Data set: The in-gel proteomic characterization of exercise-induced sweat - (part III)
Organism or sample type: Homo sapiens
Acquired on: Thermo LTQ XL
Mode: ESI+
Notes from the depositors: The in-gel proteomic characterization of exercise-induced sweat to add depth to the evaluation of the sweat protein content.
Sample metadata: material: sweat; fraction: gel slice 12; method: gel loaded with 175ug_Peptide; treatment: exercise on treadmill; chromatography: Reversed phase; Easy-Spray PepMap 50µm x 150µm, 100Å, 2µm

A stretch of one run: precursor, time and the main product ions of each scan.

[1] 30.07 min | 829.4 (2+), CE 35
[580.4,0.28],
[693.4,0.28],
[715.0,0.19],
[792.9,0.38],
[809.9,0.21],
[810.7,0.76],
[811.4,1.00],
[812.3,0.50],
[863.5,0.25],
[1078.6,0.24]

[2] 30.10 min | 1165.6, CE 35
[563.4,0.43],
[989.6,0.32],
[1029.8,0.43],
[1050.9,0.42],
[1068.6,0.40],
[1096.1,0.43],
[1129.6,0.38],
[1130.6,0.45],
[1141.7,0.33],
[1147.8,1.00]

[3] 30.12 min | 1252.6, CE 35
[1081.5,0.26],
[1146.1,0.29],
[1181.3,0.23],
[1208.3,0.32],
[1218.8,0.26],
[1222.9,0.46],
[1231.1,0.24],
[1233.6,0.32],
[1234.6,1.00],
[1235.6,0.54]

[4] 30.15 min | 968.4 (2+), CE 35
[807.7,0.19],
[835.6,0.19],
[853.8,0.26],
[861.5,0.24],
[892.8,0.22],
[893.5,0.20],
[902.0,0.30],
[949.8,1.00],
[950.7,0.21],
[951.6,0.19]

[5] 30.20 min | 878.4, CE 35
[763.9,0.31],
[831.7,0.16],
[833.2,0.17],
[839.9,0.16],
[841.8,0.24],
[850.5,0.37],
[859.0,0.31],
[860.0,0.98],
[861.0,1.00],
[861.8,0.17]

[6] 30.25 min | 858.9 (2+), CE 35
[503.3,0.22],
[705.4,0.27],
[744.9,0.32],
[813.0,0.18],
[822.1,0.21],
[822.8,0.20],
[839.4,0.26],
[840.2,0.50],
[840.8,1.00],
[841.8,0.58]

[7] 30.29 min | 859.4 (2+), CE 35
[705.4,0.41],
[744.9,0.59],
[813.2,0.20],
[815.4,0.19],
[822.9,0.20],
[831.6,0.17],
[840.7,1.00],
[841.5,0.65],
[842.2,0.38],
[850.0,0.29]

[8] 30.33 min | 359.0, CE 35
[229.2,0.06],
[244.8,0.06],
[314.5,0.06],
[315.1,0.05],
[327.0,0.05],
[330.1,0.05],
[340.3,0.21],
[341.0,1.00],
[342.0,0.09],
[358.7,0.07]

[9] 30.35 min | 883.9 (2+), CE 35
[637.3,0.34],
[765.4,0.47],
[766.7,0.53],
[769.0,0.19],
[769.9,0.19],
[837.8,0.14],
[847.2,0.23],
[865.2,1.00],
[866.1,0.57],
[983.6,0.18]

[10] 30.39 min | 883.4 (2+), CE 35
[637.6,0.28],
[757.5,0.16],
[765.3,0.31],
[766.7,0.23],
[768.8,0.45],
[836.6,0.31],
[846.7,0.27],
[864.6,1.00],
[865.5,0.72],
[912.6,0.19]

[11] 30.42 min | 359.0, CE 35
[228.9,0.06],
[245.1,0.07],
[264.9,0.04],
[270.2,0.04],
[314.9,0.05],
[331.2,0.04],
[339.0,0.05],
[340.9,1.00],
[342.2,0.06],
[358.8,0.06]

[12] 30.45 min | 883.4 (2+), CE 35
[637.4,0.12],
[722.8,0.13],
[747.2,0.09],
[765.4,0.21],
[768.7,0.24],
[846.6,0.17],
[847.4,0.10],
[864.2,0.14],
[865.1,1.00],
[866.0,0.21]

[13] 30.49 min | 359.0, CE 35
[265.0,0.06],
[269.0,0.06],
[314.9,0.07],
[317.9,0.08],
[331.1,0.06],
[339.1,0.07],
[340.3,0.27],
[341.0,1.00],
[342.0,0.09],
[358.7,0.15]

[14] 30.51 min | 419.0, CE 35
[324.9,0.12],
[355.2,0.05],
[373.3,0.04],
[374.9,0.08],
[382.9,0.09],
[399.0,0.11],
[400.3,0.35],
[401.0,1.00],
[402.0,0.08],
[403.0,0.06]

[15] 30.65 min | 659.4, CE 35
[372.1,0.16],
[401.4,0.98],
[544.8,0.37],
[564.8,0.14],
[597.2,0.12],
[615.1,0.15],
[623.0,0.26],
[640.8,1.00],
[641.6,0.72],
[642.6,0.18]

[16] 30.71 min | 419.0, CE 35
[325.1,0.10],
[355.2,0.07],
[375.0,0.09],
[383.0,0.15],
[398.9,0.10],
[400.2,0.40],
[401.0,1.00],
[402.0,0.11],
[403.0,0.07],
[418.9,0.12]

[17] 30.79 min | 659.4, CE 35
[372.0,0.18],
[401.4,1.00],
[544.9,0.14],
[597.4,0.15],
[615.4,0.18],
[622.9,0.17],
[638.9,0.10],
[640.8,0.41],
[641.5,0.46],
[642.4,0.13]

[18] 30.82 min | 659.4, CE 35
[372.1,0.19],
[401.4,1.00],
[499.4,0.10],
[544.9,0.17],
[597.4,0.15],
[612.7,0.09],
[615.5,0.16],
[623.1,0.16],
[640.8,0.58],
[641.6,0.50]

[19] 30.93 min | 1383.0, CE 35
[1332.6,0.57],
[1346.5,0.58],
[1352.3,0.32],
[1356.1,0.33],
[1357.4,0.45],
[1358.1,0.44],
[1359.0,0.56],
[1360.3,0.50],
[1361.3,1.00],
[1364.6,0.87]

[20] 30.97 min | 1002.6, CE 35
[764.4,0.22],
[782.4,0.27],
[796.4,0.26],
[800.0,0.18],
[800.6,0.30],
[814.5,0.20],
[877.4,0.35],
[895.5,0.57],
[913.6,1.00],
[984.4,0.35]

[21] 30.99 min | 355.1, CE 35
[267.0,1.00],
[284.4,0.06],
[285.1,0.09],
[309.0,0.04],
[310.7,0.05],
[327.1,0.04],
[336.9,0.62],
[337.9,0.06],
[339.0,0.05],
[354.9,0.04]

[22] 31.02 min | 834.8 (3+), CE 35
[719.8,0.31],
[720.7,0.33],
[775.1,0.40],
[787.9,0.25],
[789.0,0.35],
[797.9,0.27],
[815.7,0.49],
[816.4,1.00],
[817.2,0.82],
[1144.4,0.28]

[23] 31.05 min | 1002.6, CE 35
[764.4,0.16],
[782.4,0.36],
[796.3,0.23],
[800.4,0.42],
[814.5,0.25],
[877.4,0.32],
[895.4,0.62],
[913.5,1.00],
[983.9,0.15],
[984.6,0.23]

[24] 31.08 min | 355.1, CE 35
[267.1,1.00],
[285.0,0.14],
[311.1,0.04],
[326.3,0.03],
[327.1,0.06],
[336.4,0.16],
[337.0,0.38],
[338.0,0.06],
[339.1,0.04],
[354.7,0.07]

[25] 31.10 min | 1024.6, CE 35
[723.6,0.16],
[907.6,0.57],
[909.6,0.24],
[935.6,0.16],
[953.6,0.84],
[980.7,0.74],
[987.8,0.14],
[1005.6,0.22],
[1006.5,1.00],
[1007.6,0.16]

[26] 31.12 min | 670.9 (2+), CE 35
[364.7,0.92],
[458.0,0.56],
[556.9,0.20],
[624.7,0.23],
[634.0,0.19],
[635.0,0.20],
[651.2,0.27],
[652.0,0.42],
[652.8,1.00],
[662.4,0.36]

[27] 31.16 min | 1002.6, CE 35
[764.3,0.27],
[782.4,0.37],
[796.3,0.24],
[800.4,0.41],
[814.4,0.21],
[877.4,0.42],
[895.5,0.54],
[913.5,1.00],
[965.9,0.15],
[984.5,0.36]

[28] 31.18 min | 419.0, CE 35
[324.8,0.16],
[355.2,0.16],
[375.1,0.10],
[383.1,0.09],
[398.8,0.12],
[400.1,0.23],
[400.9,1.00],
[402.1,0.08],
[403.0,0.10],
[418.7,0.05]

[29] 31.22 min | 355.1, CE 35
[261.0,0.04],
[266.9,1.00],
[284.9,0.12],
[311.0,0.06],
[327.1,0.04],
[336.4,0.13],
[337.0,0.46],
[338.1,0.10],
[339.1,0.04],
[354.8,0.06]

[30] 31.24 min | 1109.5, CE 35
[537.4,0.63],
[723.5,0.54],
[794.5,0.61],
[946.4,0.24],
[963.4,0.44],
[994.1,0.32],
[994.8,0.66],
[1091.2,0.43],
[1092.0,0.39],
[1092.7,1.00]
